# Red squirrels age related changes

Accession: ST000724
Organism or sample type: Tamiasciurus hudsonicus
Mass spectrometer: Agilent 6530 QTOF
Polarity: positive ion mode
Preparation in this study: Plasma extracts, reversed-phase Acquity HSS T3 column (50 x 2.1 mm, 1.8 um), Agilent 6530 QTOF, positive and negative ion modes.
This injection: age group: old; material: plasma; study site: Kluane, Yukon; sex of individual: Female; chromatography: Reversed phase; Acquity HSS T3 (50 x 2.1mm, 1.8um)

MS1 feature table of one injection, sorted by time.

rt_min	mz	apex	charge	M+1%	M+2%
29.73	920.770	6.6e3	-	-	-
29.73	878.735	3.4e3	-	-	-
29.74	879.744	1.2e4	1	53	38
29.74	904.750	9.8e3	-	-	-
29.76	950.008	5.0e3	-	-	-
29.76	915.038	4.1e3	-	-	-
29.78	701.725	5.3e3	-	-	-
29.79	167.079	2.9e3	-	-	-
29.83	913.970	4.0e3	-	-	-
29.84	899.994	3.2e3	-	-	-
29.86	903.748	1.5e4	-	-	-
29.87	881.748	5.4e3	-	-	-
29.87	919.742	3.3e3	-	-	-
29.89	305.068	3.1e3	-	-	-
29.92	911.006	3.0e3	-	-	-
29.96	903.749	1.5e4	1	60	-
29.96	881.749	5.9e3	1	47	-
29.96	919.743	2.8e3	-	-	-
